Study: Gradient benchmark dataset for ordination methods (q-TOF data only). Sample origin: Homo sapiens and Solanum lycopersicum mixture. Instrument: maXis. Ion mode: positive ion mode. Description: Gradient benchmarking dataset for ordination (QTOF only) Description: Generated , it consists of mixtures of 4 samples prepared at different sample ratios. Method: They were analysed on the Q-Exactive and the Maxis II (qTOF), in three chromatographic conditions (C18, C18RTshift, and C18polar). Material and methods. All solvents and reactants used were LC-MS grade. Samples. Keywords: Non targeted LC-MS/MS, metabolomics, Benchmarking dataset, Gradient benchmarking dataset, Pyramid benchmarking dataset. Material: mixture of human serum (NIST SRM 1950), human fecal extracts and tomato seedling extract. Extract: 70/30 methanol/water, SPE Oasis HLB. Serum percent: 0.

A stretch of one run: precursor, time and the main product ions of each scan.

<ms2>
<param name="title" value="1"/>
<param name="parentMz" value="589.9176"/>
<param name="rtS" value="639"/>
<masses>113.0603 209.1195 218.1260 333.2068 357.2107 375.2187 376.2241 398.2582 399.2183 417.2320</masses>
<heights>14 100 55 13 21 57 12 17 16 23</heights>
</ms2>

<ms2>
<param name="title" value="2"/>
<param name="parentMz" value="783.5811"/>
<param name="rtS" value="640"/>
<masses>125.0209 209.1198 398.2583 401.2654 402.2691 403.2722 405.2971 406.3005</masses>
<heights>2 2 3 100 50 10 18 4</heights>
</ms2>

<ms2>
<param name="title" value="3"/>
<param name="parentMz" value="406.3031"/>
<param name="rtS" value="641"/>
<masses>107.0860 140.9850 169.0129 177.0210 181.0522 199.0211 203.0007 209.0424 345.2728 406.3027</masses>
<heights>14 27 15 20 18 18 14 13 28 100</heights>
</ms2>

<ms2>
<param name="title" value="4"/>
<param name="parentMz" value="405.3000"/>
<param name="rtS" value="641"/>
<masses>114.0593 140.9894 156.9883 157.0150 167.0364 339.2202 345.2777 346.2823 402.2684 403.2672</masses>
<heights>59 46 41 44 41 48 73 67 100 91</heights>
</ms2>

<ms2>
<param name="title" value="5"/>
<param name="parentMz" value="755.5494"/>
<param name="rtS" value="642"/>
<masses>125.0208 209.1180 374.3038 377.2656 378.2698 379.2779 401.2655 402.2690 403.2713 405.2957</masses>
<heights>3 2 3 23 5 2 100 23 3 2</heights>
</ms2>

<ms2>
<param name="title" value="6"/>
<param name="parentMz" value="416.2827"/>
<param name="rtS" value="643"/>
<masses>136.0387 137.0956 152.0345 164.0829 165.0909 166.0936 177.0895 204.0661 205.1221 218.0802</masses>
<heights>17 6 13 12 100 5 4 5 6 6</heights>
</ms2>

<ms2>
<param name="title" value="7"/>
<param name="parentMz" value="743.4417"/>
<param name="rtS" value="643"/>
<masses>247.1304 365.1298 401.2650 402.2685 405.2985 406.3015 465.2101 519.2930 520.2872 743.4359</masses>
<heights>3 4 67 17 14 4 17 25 4 100</heights>
</ms2>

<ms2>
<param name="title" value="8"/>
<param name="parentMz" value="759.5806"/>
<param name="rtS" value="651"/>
<masses>377.2655 378.2687 379.2796 401.2671 405.2966 406.3000 407.3025</masses>
<heights>69 16 10 3 100 20 2</heights>
</ms2>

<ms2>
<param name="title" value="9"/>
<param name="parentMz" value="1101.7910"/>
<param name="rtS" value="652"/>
<masses>337.1662 338.1674 339.1631 340.1675 379.1958 436.2276 437.2274 439.2350 440.2378 441.2314</masses>
<heights>100 16 29 9 9 19 8 84 20 31</heights>
</ms2>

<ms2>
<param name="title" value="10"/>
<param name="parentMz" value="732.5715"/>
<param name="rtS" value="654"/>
<masses>376.2736 376.7743 377.2656 378.2690 379.2810 380.2846</masses>
<heights>11 5 50 10 100 10</heights>
</ms2>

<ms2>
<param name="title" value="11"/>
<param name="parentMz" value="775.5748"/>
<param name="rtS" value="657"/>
<masses>359.2549 377.2649 379.2806 380.2834 401.2648 416.3116 419.2766 420.2789 421.2812</masses>
<heights>3 6 29 6 3 4 100 27 3</heights>
</ms2>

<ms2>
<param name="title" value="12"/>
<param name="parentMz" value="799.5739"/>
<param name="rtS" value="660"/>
<masses>359.2560 403.2812 404.2846 419.2761 420.2795 421.2805</masses>
<heights>3 45 11 100 26 4</heights>
</ms2>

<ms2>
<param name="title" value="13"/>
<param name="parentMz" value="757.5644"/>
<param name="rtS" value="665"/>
<masses>377.2652 378.2685 403.2811 404.2848 405.2894</masses>
<heights>47 11 100 27 4</heights>
</ms2>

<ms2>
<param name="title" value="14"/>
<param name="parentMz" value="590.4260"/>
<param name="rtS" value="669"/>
<masses>210.1275 219.1342 321.2769 359.2250 360.2291 377.2366 400.2727 400.7737 401.2362 419.2449</masses>
<heights>100 30 37 86 20 62 42 18 40 24</heights>
</ms2>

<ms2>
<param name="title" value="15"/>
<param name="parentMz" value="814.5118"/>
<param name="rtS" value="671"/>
<masses>332.1795 333.1853 351.1970 364.1689 374.1894 375.1967 376.1995 417.2083 435.2177 494.2330</masses>
<heights>42 11 12 16 49 100 23 34 29 12</heights>
</ms2>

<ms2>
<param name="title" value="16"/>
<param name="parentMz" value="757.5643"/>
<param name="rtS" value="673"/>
<masses>125.0211 374.2578 377.2652 378.2693 379.2709 387.2656 403.2812 404.2847 405.2878</masses>
<heights>2 3 80 19 2 3 100 26 3</heights>
</ms2>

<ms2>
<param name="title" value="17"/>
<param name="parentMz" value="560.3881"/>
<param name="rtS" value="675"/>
<masses>113.0596 173.0097 183.0310 187.0263 197.0462 209.0826 277.2522 278.2550 295.2623 411.2061</masses>
<heights>22 10 12 8 18 11 100 22 21 11</heights>
</ms2>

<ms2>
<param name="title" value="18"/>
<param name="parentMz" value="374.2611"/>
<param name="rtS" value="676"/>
<masses>95.0502 98.9753 113.0604 125.0223 219.0166 277.2534 295.2639 351.2215 352.2248 369.2300</masses>
<heights>31 57 100 27 17 33 40 65 26 26</heights>
</ms2>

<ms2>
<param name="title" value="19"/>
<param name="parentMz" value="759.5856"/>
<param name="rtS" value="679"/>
<masses>125.0206 184.0728 377.2652 378.2682 379.2712 403.2812 404.2856 405.2946 406.3012</masses>
<heights>5 3 100 29 4 81 25 13 3</heights>
</ms2>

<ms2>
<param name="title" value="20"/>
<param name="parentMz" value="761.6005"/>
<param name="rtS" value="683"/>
<masses>184.0727 377.2654 381.2954 382.2974 399.2511 400.2534 403.2811 404.2838 405.2940 406.2990</masses>
<heights>13 9 31 8 9 10 100 31 12 4</heights>
</ms2>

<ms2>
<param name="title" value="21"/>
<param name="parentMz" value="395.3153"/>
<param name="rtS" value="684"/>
<masses>108.0445 110.0614 136.0398 137.0396 138.0530 174.9910 189.0068 392.2792 393.2784 395.3151</masses>
<heights>20 12 100 23 9 9 11 11 23 34</heights>
</ms2>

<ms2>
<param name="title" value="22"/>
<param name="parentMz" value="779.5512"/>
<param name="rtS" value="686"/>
<masses>184.0741 315.1887 399.2504 400.2544 401.2596 402.2653 403.2819 404.2823 405.2887 491.2674</masses>
<heights>10 3 100 33 10 2 81 21 5 3</heights>
</ms2>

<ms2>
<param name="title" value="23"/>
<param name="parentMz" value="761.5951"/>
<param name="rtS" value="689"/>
<masses>307.2258 381.2972 382.3003 399.2500 400.2531 401.2608 403.2808 404.2851 405.2906</masses>
<heights>3 30 9 9 9 2 100 26 3</heights>
</ms2>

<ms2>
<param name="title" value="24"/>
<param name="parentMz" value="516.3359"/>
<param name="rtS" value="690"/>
<masses>132.0440 134.0591 144.0579 160.0393 161.0414 178.0488 179.0535 196.0594 238.0701 239.0740</masses>
<heights>8 36 5 85 5 100 14 20 53 10</heights>
</ms2>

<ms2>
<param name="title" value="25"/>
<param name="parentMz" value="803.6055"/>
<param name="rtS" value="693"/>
<masses>125.0218 381.2950 385.2700 386.2755 403.2771 404.2852 421.2932 445.2912 446.2955 447.3003</masses>
<heights>19 11 32 7 18 5 7 100 30 7</heights>
</ms2>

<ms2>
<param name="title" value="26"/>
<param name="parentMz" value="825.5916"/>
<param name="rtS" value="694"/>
<masses>125.0208 184.0698 385.2710 386.2686 403.2823 404.2849 405.2866 445.2917 446.2952 447.2992</masses>
<heights>12 3 20 4 97 24 2 100 25 3</heights>
</ms2>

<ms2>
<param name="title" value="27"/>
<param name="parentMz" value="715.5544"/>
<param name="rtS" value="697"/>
<masses>125.0192 177.0551 335.2549 336.2584 403.2816 404.2849 405.2871</masses>
<heights>3 7 100 20 80 19 3</heights>
</ms2>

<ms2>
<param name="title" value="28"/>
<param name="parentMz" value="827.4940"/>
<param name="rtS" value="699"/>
<masses>184.0772 331.1858 335.2589 403.2819 407.3069 408.3246 445.2925 519.2883 549.2693 827.4934</masses>
<heights>6 6 5 7 6 6 9 18 6 100</heights>
</ms2>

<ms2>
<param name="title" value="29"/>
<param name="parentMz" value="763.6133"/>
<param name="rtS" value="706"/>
<masses>379.2810 380.2828 381.2877 403.2810 407.3131 408.3148 409.3215</masses>
<heights>100 23 3 2 52 15 2</heights>
</ms2>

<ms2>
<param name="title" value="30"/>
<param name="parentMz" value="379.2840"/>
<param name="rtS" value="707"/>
<masses>131.0013 142.9998 154.9968 167.0346 174.9898 185.0090 189.0046 199.0257 213.0440 379.2818</masses>
<heights>21 8 12 14 22 20 23 21 10 100</heights>
</ms2>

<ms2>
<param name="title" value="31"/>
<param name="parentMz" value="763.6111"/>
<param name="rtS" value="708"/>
<masses>379.2812 380.2843 381.2872 407.3127 408.3169</masses>
<heights>100 23 4 46 11</heights>
</ms2>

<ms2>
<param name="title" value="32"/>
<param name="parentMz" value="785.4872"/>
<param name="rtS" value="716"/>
<masses>184.0735 317.2099 365.3021 403.2847 441.3358 491.2596 492.2656 535.2875 783.4656 785.4824</masses>
<heights>29 4 3 2 4 23 3 8 4 100</heights>
</ms2>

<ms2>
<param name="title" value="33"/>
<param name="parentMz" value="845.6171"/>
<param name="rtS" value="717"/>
<masses>305.2804 418.3302 419.3059 419.3314 421.2909 422.2991 447.3058 448.3111 449.3136</masses>
<heights>3 3 3 3 30 11 100 27 3</heights>
</ms2>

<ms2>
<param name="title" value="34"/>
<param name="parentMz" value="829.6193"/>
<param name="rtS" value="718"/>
<masses>387.2850 403.2776 405.2956 406.2998 407.3106 447.3081 448.3083 449.3123</masses>
<heights>4 5 31 10 2 100 29 5</heights>
</ms2>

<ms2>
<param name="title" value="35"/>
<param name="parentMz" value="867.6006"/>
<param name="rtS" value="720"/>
<masses>387.2865 443.2761 444.2781 447.3076 448.3109 485.3584 486.3629</masses>
<heights>3 41 10 100 11 23 7</heights>
</ms2>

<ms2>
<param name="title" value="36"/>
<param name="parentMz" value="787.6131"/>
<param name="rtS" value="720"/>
<masses>184.0722 250.1796 403.2799 405.2973 406.3020 407.3035 785.4778</masses>
<heights>12 4 5 100 23 6 15</heights>
</ms2>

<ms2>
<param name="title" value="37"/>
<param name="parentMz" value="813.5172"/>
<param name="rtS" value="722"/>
<masses>184.0727 391.2785 433.3308 447.3103 448.3171 519.2914 520.3021 535.2831 536.2938 813.5120</masses>
<heights>21 4 3 13 3 14 5 11 4 100</heights>
</ms2>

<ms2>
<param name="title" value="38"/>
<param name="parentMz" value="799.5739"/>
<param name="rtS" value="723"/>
<masses>375.2488 376.2534 387.2828 405.2964 447.3079 448.3105 449.3128</masses>
<heights>15 5 4 2 100 22 3</heights>
</ms2>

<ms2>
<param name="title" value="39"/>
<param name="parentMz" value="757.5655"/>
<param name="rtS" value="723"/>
<masses>184.0731 375.2495 376.2551 377.2524 377.3001 402.3037 403.2827 405.2966 406.3007 407.3116</masses>
<heights>13 100 19 4 3 2 3 65 17 2</heights>
</ms2>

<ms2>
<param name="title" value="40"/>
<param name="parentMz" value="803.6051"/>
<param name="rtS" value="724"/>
<masses>184.0712 405.2966 406.2977 419.2793 420.2787 421.2937 422.2974 447.3044 448.3110 449.3127</masses>
<heights>10 100 28 22 7 54 16 22 19 7</heights>
</ms2>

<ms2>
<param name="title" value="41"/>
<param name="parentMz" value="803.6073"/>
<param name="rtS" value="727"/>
<masses>184.0747 361.2668 405.2970 406.3000 407.3034 419.2758 420.2763 421.2918 422.2940 423.2973</masses>
<heights>3 4 100 23 2 9 3 76 18 2</heights>
</ms2>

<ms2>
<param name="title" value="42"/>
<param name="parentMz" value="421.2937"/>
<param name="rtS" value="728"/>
<masses>137.0594 138.0643 149.0971 163.0760 177.0908 178.0930 191.1069 205.1230 225.0361 421.2989</masses>
<heights>100 12 9 14 63 14 26 7 7 19</heights>
</ms2>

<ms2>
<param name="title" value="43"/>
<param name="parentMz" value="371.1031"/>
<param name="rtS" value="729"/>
<masses>167.0552 266.9979 268.9787 281.0508 283.0282 285.0084 286.0074 287.0045 299.0620 300.0598</masses>
<heights>16 46 42 12 22 100 24 13 42 13</heights>
</ms2>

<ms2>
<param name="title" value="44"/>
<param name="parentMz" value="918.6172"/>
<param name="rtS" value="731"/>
<masses>319.2409 337.2534 338.2545 490.2945 491.2986 492.3037 508.3070 509.3105 526.3131 864.5766</masses>
<heights>8 28 7 100 35 8 12 5 6 5</heights>
</ms2>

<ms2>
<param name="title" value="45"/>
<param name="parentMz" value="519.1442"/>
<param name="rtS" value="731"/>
<masses>135.1140 149.0431 167.0536 225.0442 239.0912 281.0502 299.0590 300.0597 301.0611 344.9737</masses>
<heights>9 31 36 11 18 24 100 19 10 16</heights>
</ms2>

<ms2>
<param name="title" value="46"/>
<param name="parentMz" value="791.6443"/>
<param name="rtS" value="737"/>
<masses>184.0729 206.1481 236.1634 250.1783 405.2970 406.3015 407.3130 408.3156 409.3221 789.5434</masses>
<heights>12 4 4 19 21 4 100 36 6 5</heights>
</ms2>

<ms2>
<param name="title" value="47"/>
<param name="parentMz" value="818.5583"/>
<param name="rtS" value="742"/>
<masses>184.0734 262.2535 280.2632 299.2568 300.2596 360.2307 422.3282 640.4658 658.4756 659.4879</masses>
<heights>32 39 26 100 27 26 37 15 24 14</heights>
</ms2>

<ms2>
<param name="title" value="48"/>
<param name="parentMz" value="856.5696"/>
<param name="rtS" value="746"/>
<masses>280.2645 337.2747 338.2770 360.2324 361.2415 404.3125 422.3250 678.4848 696.4900 697.5012</masses>
<heights>23 100 11 15 11 23 32 13 22 13</heights>
</ms2>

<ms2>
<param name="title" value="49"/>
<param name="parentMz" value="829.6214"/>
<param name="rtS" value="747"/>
<masses>385.2698 406.3228 407.3161 408.3051 445.1981 445.2913 446.2026 446.2967 447.3000 571.4623</masses>
<heights>4 6 11 4 3 100 3 19 5 3</heights>
</ms2>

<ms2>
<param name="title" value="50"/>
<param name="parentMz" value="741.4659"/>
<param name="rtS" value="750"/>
<masses>93.0675 184.0732 215.1780 319.2338 360.2885 469.2767 491.2589 492.2639 723.3956 741.4567</masses>
<heights>4 7 3 4 6 4 29 13 4 100</heights>
</ms2>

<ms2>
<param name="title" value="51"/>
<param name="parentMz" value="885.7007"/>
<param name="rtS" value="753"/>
<masses>123.0813 197.0814 239.0937 269.8972 306.2739 454.3408 455.3469 456.3480 492.3059 885.7011</masses>
<heights>4 5 3 3 4 100 28 5 4 9</heights>
</ms2>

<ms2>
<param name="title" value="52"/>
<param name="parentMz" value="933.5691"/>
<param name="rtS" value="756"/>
<masses>243.9348 275.1914 277.2181 335.2503 423.3243 496.2624 589.4899 590.4852 655.3387 933.5566</masses>
<heights>5 6 7 7 5 7 6 5 16 100</heights>
</ms2>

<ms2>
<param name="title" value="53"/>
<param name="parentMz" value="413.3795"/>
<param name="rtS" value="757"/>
<masses>97.0647 109.0661 123.0774 151.0753 152.0792 163.1098 165.0906 177.0914 177.1280 191.1055</masses>
<heights>11 13 7 100 6 5 4 8 4 20</heights>
</ms2>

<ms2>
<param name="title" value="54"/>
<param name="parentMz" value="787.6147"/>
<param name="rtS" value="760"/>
<masses>125.0197 184.0745 405.2968 406.3004 407.3001</masses>
<heights>2 16 100 23 4</heights>
</ms2>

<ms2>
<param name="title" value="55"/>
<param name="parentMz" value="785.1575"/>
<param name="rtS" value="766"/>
<masses>149.0968 184.0726 185.0727 201.1566 335.2566 407.3088 464.2806 524.5043 615.4474 785.1462</masses>
<heights>9 100 4 4 3 3 5 6 3 18</heights>
</ms2>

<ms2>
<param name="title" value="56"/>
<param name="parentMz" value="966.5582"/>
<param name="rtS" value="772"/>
<masses>261.2224 332.1523 335.1505 335.2562 336.2626 337.1474 497.3122 659.3626 831.4605 962.5735</masses>
<heights>25 17 31 100 19 20 21 27 28 17</heights>
</ms2>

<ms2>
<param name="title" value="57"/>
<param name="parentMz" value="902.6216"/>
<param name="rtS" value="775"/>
<masses>215.1806 321.2574 339.2658 340.2693 357.2748 358.2801 492.3088 493.3148 494.3142 885.6183</masses>
<heights>3 6 15 5 8 4 100 35 8 3</heights>
</ms2>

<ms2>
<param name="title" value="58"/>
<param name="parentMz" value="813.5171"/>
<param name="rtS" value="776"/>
<masses>184.0729 185.0728 385.2730 409.3276 410.3278 424.3116 449.3216 519.3024 535.2927 813.5128</masses>
<heights>85 10 10 26 22 9 24 14 20 100</heights>
</ms2>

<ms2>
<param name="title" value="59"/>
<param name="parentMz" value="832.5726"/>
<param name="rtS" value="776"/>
<masses>262.2490 280.2603 313.2733 314.2748 360.2284 422.3265 449.3250 654.4846 672.4955 673.5081</masses>
<heights>23 15 100 13 16 25 21 10 34 12</heights>
</ms2>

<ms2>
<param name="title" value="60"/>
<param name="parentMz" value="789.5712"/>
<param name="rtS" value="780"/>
<masses>184.0728 185.0780 277.2226 295.1546 351.2564 381.1832 397.2756 403.2835 787.5474 789.5649</masses>
<heights>67 9 6 10 6 6 7 9 11 100</heights>
</ms2>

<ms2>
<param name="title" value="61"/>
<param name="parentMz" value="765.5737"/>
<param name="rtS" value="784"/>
<masses>184.0708 227.1410 309.2535 337.2579 355.2617 357.2789 358.2822 373.2754 729.5413 730.5451</masses>
<heights>9 7 14 9 58 100 15 15 8 9</heights>
</ms2>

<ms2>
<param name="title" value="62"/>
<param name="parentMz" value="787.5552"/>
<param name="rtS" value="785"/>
<masses>182.0525 184.0727 185.0768 225.0759 263.2422 335.1527 358.2800 395.2505 415.2809 787.5455</masses>
<heights>3 100 12 3 2 3 4 6 3 55</heights>
</ms2>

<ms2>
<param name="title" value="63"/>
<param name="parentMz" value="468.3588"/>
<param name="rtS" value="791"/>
<masses>105.0677 160.0781 186.0644 187.0753 305.2840 306.2858 468.3585</masses>
<heights>6 13 38 6 11 7 100</heights>
</ms2>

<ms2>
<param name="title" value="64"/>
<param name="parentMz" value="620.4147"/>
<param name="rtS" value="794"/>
<masses>289.9436 331.9525 393.9708 413.9775 415.9735 455.9870 475.9933 477.9899 540.0065 558.0164</masses>
<heights>8 11 22 13 13 21 20 37 100 33</heights>
</ms2>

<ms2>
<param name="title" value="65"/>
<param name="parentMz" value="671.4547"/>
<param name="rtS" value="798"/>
<masses>95.0887 306.2776 335.1844 337.2809 391.2119 612.2908 627.3260 668.4648 669.4672 671.4507</masses>
<heights>8 16 26 9 26 8 7 8 18 100</heights>
</ms2>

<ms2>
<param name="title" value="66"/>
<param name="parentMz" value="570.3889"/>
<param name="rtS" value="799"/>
<masses>182.0494 183.0502 194.0508 196.0647 250.1118 302.0643 502.3250 503.3212 514.3220 570.3859</masses>
<heights>100 9 25 30 35 15 15 6 24 15</heights>
</ms2>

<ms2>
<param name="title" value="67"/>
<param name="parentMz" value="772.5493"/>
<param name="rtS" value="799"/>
<masses>142.0865 184.0715 313.2745 362.2516 362.3049 363.3067 380.3101 460.2829 769.5244 772.5423</masses>
<heights>9 13 18 5 100 32 4 5 6 6</heights>
</ms2>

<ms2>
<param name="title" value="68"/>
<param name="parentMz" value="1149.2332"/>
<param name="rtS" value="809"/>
<masses>307.2256 335.1431 335.2567 469.2813 470.2806 497.3212 803.4182 804.4145 805.4224 806.4228</masses>
<heights>61 23 38 100 33 24 46 22 33 16</heights>
</ms2>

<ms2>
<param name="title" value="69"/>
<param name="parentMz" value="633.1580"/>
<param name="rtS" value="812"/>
<masses>223.0635 225.0406 299.0632 301.0557 302.0570 355.0718 356.0673 357.0710 361.0283 633.1487</masses>
<heights>5 7 5 5 5 10 7 12 6 100</heights>
</ms2>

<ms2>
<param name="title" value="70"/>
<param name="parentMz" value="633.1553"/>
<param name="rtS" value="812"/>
<masses>223.0635 225.0452 285.0094 287.0079 299.0634 301.0582 355.0686 357.0693 358.0704 633.1495</masses>
<heights>9 7 8 8 6 10 6 12 6 100</heights>
</ms2>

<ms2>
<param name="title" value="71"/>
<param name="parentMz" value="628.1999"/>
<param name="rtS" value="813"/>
<masses>223.0634 225.0423 281.0500 285.0093 299.0613 300.0618 355.0694 356.0698 357.0685 359.0274</masses>
<heights>65 36 14 55 63 16 100 34 17 34</heights>
</ms2>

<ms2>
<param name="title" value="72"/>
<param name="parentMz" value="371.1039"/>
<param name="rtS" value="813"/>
<masses>266.9991 268.9779 269.9785 281.0497 283.0286 285.0092 286.0137 287.0062 299.0625 300.0634</masses>
<heights>26 28 11 18 26 100 14 19 44 14</heights>
</ms2>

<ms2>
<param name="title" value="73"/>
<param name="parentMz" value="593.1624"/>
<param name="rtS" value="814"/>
<masses>149.0429 167.0544 239.0955 285.0095 286.0099 287.0102 299.0592 355.0688 356.0645 357.0650</masses>
<heights>30 35 59 100 21 22 65 70 27 24</heights>
</ms2>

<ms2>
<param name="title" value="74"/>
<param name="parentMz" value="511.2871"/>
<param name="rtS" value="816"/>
<masses>142.9387 143.9386 147.1168 178.0466 181.0448 237.1137 256.2624 283.2628 295.1467</masses>
<heights>100 7 6 6 5 6 8 14 5</heights>
</ms2>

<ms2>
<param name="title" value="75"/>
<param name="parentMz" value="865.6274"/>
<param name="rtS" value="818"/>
<masses>236.2366 252.2675 264.2697 265.2715 282.2768 490.4979 520.4999 521.5073 522.5092 865.6168</masses>
<heights>7 8 100 26 11 10 18 16 6 75</heights>
</ms2>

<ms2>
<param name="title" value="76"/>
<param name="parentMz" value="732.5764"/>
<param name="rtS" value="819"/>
<masses>158.0826 184.0697 201.1648 215.1810 229.1942 243.2079 321.2607 339.2694 414.3009 415.3025</masses>
<heights>15 16 9 14 10 10 9 25 100 32</heights>
</ms2>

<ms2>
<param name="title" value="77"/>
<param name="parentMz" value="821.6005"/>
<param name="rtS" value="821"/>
<masses>135.1183 142.9416 184.0737 341.3026 658.4816 683.5302 819.5698 821.5956</masses>
<heights>7 5 24 13 6 5 5 100</heights>
</ms2>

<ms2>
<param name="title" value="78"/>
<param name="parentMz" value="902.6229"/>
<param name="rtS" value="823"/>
<masses>339.2664 340.2687 357.2754 490.2881 492.3109 493.3143 494.3169 510.3189 866.5854 902.6145</masses>
<heights>17 5 12 3 100 33 5 5 4 3</heights>
</ms2>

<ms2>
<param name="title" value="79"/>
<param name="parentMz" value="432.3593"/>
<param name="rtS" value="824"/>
<masses>151.0749 152.0826 163.1131 164.0835 165.0873 177.0872 189.0917 191.1063 192.1090 203.1062</masses>
<heights>19 12 5 25 4 6 15 100 12 7</heights>
</ms2>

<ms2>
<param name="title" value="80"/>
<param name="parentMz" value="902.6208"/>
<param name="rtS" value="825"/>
<masses>321.2586 339.2683 340.2707 357.2773 492.3101 493.3131 494.3167 510.3221 848.5778 884.6071</masses>
<heights>4 14 4 8 100 31 5 4 3 3</heights>
</ms2>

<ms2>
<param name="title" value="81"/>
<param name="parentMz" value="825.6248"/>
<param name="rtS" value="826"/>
<masses>287.1991 289.2173 301.2163 357.2772 358.2819 379.3033 397.2511 397.3092 398.3134 399.3165</masses>
<heights>4 4 4 15 4 4 5 100 25 3</heights>
</ms2>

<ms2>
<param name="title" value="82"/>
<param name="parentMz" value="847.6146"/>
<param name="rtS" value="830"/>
<masses>184.0766 252.0614 283.2250 437.1913 455.2637 455.3084 509.3064 845.3028 845.5807 847.6041</masses>
<heights>9 4 4 4 5 12 4 4 7 100</heights>
</ms2>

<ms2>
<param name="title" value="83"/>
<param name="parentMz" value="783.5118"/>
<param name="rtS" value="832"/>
<masses>146.9826 184.0721 185.0779 287.1551 339.2729 357.2761 358.2792 505.2771 519.2955 783.5014</masses>
<heights>3 100 7 3 3 9 4 11 8 29</heights>
</ms2>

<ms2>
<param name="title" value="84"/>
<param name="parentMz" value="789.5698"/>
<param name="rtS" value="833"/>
<masses>184.0724 185.0739 199.1461 275.1978 359.2816 397.2700 415.2826 416.2700 787.5168 789.5615</masses>
<heights>18 3 1 1 1 7 7 1 2 100</heights>
</ms2>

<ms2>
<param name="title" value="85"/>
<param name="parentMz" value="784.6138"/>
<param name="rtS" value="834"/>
<masses>184.0726 185.0752 203.1776 221.1563 261.1877 321.2503 339.2696 357.2790 358.2804 782.5660</masses>
<heights>75 6 3 4 3 3 11 100 33 3</heights>
</ms2>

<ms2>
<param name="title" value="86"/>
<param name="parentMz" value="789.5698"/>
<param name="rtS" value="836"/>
<masses>184.0726 185.0736 357.2767 358.2817 359.2890 397.2725 398.2697 415.2866 416.2837 789.5624</masses>
<heights>6 1 2 2 1 4 1 5 1 100</heights>
</ms2>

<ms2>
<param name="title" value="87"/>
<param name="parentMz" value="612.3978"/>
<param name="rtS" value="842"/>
<masses>182.0487 183.0468 194.0471 196.0645 250.1111 544.3354 545.3350 556.3300 557.3338 612.3959</masses>
<heights>100 8 14 29 30 38 23 26 13 35</heights>
</ms2>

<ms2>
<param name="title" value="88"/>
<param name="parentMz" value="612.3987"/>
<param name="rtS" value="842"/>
<masses>182.0492 183.0487 194.0479 196.0646 250.1122 544.3296 545.3362 556.3286 557.3348 612.3925</masses>
<heights>100 9 21 25 33 29 10 32 13 35</heights>
</ms2>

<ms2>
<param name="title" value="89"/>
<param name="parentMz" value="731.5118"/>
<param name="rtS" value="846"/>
<masses>135.1157 175.1449 184.0741 201.1601 339.2648 340.2696 357.2746 358.2813 414.2990 415.2981</masses>
<heights>23 14 38 16 34 19 60 22 100 24</heights>
</ms2>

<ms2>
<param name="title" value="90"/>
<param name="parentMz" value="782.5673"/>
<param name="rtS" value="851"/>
<masses>126.0179 184.0723 185.0707 208.0607 337.2708 338.2783 339.2690 464.2832 465.2845 466.2899</masses>
<heights>7 100 10 10 16 11 16 92 38 12</heights>
</ms2>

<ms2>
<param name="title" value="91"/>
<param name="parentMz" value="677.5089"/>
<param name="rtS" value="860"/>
<masses>109.0976 175.1111 184.0722 233.1546 308.2921 309.2923 393.2542 551.3239 675.5137 677.5010</masses>
<heights>7 9 34 5 15 7 5 6 10 100</heights>
</ms2>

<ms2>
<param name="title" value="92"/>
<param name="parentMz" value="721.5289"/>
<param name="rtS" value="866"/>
<masses>97.0991 109.0988 165.0950 175.1327 213.1239 232.0995 495.2654 595.4690 719.5535 721.5252</masses>
<heights>6 7 6 6 7 7 9 6 16 100</heights>
</ms2>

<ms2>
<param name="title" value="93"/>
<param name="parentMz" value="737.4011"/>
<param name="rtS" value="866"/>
<masses>286.0256 287.0279 318.0551 342.2799 343.2827 346.0842 705.3657 706.3750 707.3631 735.5632</masses>
<heights>18 6 14 100 35 11 27 20 13 6</heights>
</ms2>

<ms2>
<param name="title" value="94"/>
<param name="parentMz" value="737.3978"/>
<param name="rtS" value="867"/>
<masses>286.0273 318.0533 320.0505 342.2784 343.2810 346.0842 348.0757 705.3650 706.3794 707.3578</masses>
<heights>28 18 7 100 19 10 6 32 20 12</heights>
</ms2>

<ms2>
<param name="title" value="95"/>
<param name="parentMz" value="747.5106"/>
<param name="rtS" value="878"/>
<masses>184.0744 243.0881 307.2215 309.2677 314.2711 491.2612 497.3107 744.5811 745.5164 747.5057</masses>
<heights>8 6 7 6 7 29 8 6 12 100</heights>
</ms2>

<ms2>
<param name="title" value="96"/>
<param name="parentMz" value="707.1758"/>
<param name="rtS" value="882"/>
<masses>285.0086 301.0603 355.0712 356.0749 357.0692 358.0688 359.0259 361.0257 373.1013 707.1677</masses>
<heights>6 7 7 6 15 5 6 6 5 100</heights>
</ms2>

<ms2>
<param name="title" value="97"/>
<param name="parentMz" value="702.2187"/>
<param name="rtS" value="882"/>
<masses>223.0634 285.0080 299.0604 300.0626 355.0688 356.0684 357.0693 359.0280 371.1001 429.0886</masses>
<heights>53 39 61 17 100 31 19 61 21 17</heights>
</ms2>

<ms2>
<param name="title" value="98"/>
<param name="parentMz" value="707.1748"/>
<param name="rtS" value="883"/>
<masses>223.0624 225.0505 285.0104 299.0602 355.0714 356.0698 357.0658 359.0284 361.0254 707.1677</masses>
<heights>7 5 5 6 8 9 14 6 6 100</heights>
</ms2>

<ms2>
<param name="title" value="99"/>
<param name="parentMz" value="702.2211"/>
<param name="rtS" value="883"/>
<masses>223.0625 225.0433 285.0090 299.0619 355.0688 356.0695 357.0662 359.0279 371.0999 429.0888</masses>
<heights>46 25 34 55 100 32 16 46 19 21</heights>
</ms2>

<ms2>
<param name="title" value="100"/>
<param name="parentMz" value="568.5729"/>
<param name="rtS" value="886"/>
<masses>282.2759 283.2663 284.2930 285.2943 302.3010 310.3181 311.2951 312.3000 312.3263 568.5659</masses>
<heights>12 25 100 13 9 15 74 20 46 65</heights>
</ms2>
